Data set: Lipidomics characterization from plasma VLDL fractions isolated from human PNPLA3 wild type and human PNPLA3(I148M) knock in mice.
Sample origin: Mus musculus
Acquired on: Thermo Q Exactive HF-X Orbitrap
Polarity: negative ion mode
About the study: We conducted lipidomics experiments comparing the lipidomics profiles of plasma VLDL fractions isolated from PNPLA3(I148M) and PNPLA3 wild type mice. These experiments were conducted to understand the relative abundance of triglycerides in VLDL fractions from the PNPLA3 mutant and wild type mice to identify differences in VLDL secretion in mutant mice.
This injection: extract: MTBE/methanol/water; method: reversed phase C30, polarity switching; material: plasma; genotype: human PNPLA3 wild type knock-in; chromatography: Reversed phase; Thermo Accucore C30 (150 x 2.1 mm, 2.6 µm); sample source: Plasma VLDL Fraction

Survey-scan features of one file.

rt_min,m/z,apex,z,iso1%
13.23,927.564,1.4e5,1,52
13.23,586.838,1.3e5,-,-
13.23,1021.526,1.2e5,1,64
13.23,221.388,1.2e5,-,-
13.23,1001.569,1.2e5,-,-
13.23,472.911,1.0e5,-,-
13.23,485.162,9.3e4,-,-
13.23,527.467,9.1e4,-,-
13.23,798.029,8.4e4,-,-
13.23,221.639,7.8e4,-,-
13.23,471.943,6.7e4,-,-
13.23,383.119,6.7e4,-,-
13.23,539.865,6.3e4,-,-
13.24,737.585,2.7e5,-,-
13.24,740.525,1.9e5,1,54
13.24,514.922,1.8e5,-,-
13.24,770.961,1.7e5,-,-
13.24,492.856,1.5e5,-,-
13.24,787.577,1.3e5,-,-
13.24,203.020,1.1e5,-,-
13.24,481.464,8.3e4,-,-
13.24,571.893,8.0e4,-,-
13.24,844.948,7.8e4,-,-
13.24,504.878,7.5e4,-,-
13.24,428.964,7.2e4,-,-
13.24,881.568,7.0e4,-,-
13.24,375.164,6.6e4,-,-
13.24,881.621,6.0e4,-,-
13.26,542.855,1.4e5,-,-
13.26,357.153,1.1e5,-,-
13.26,221.154,7.3e4,-,-
13.26,221.394,7.0e4,-,-
13.27,494.853,1.1e5,-,-
13.27,772.959,9.5e4,-,-
13.27,791.565,8.7e4,-,-
13.27,519.920,8.3e4,-,-
13.27,331.113,8.2e4,-,-
13.27,503.907,7.9e4,-,-
13.27,422.937,6.6e4,-,-
13.27,474.933,6.5e4,-,-
13.29,574.885,2.2e5,-,-
13.29,230.098,8.7e4,-,-
13.29,548.883,8.4e4,-,-
13.29,499.436,8.0e4,-,-
13.29,245.989,7.0e4,-,-
13.30,584.906,2.7e5,-,-
13.30,836.583,2.2e5,1,47
13.30,538.927,1.7e5,-,-
13.32,853.581,2.5e5,-,-
13.32,790.563,1.7e5,-,-
13.32,358.899,1.4e5,-,-
13.32,862.599,1.3e5,1,68
13.32,312.911,1.2e5,-,-
13.32,640.811,1.1e5,-,-
13.32,642.807,1.0e5,-,-
13.32,285.909,9.0e4,-,-
13.32,554.939,8.2e4,-,-
13.32,590.898,7.5e4,-,-
13.33,896.565,1.2e5,1,83
13.33,856.601,7.1e4,-,-
13.33,399.150,7.1e4,-,-
13.33,273.120,6.9e4,-,-
13.34,735.583,8.4e4,-,-
13.34,634.881,8.0e4,-,-
13.34,562.875,7.9e4,-,-
13.34,200.919,6.8e4,-,-
13.38,356.901,2.5e5,-,-
13.38,358.086,7.6e4,-,-
13.38,397.369,6.8e4,-,-
13.39,772.531,1.5e5,1,63
13.39,428.102,7.3e4,-,-
13.39,621.868,6.2e4,-,-
13.39,688.787,6.1e4,-,-
13.40,1168.261,1.0e5,-,-
13.40,229.049,9.1e4,-,-
13.40,237.076,8.0e4,-,-
13.42,249.008,2.5e5,-,-
13.42,413.091,8.4e4,-,-
13.42,701.586,6.5e4,-,-
13.42,719.587,6.1e4,-,-
13.43,810.567,2.8e5,1,52
13.43,817.581,1.6e5,-,-
13.45,560.876,1.9e5,-,-
13.45,248.827,1.1e5,-,-
13.45,350.868,8.0e4,-,-
13.46,262.990,8.4e4,-,-
13.48,224.860,1.2e5,-,-
13.48,280.090,8.8e4,-,-
13.51,248.932,6.3e4,-,-
13.52,248.938,2.3e5,-,-
13.52,838.949,9.1e4,-,-
13.54,708.547,1.6e5,-,-
13.54,777.541,1.4e5,-,-
13.54,514.894,1.2e5,-,-
13.54,770.961,7.8e4,-,-
13.55,756.946,1.0e5,-,-
13.55,216.118,6.0e4,-,-
13.57,851.629,8.2e4,-,-
13.57,331.113,7.5e4,-,-
13.57,346.997,7.3e4,-,-
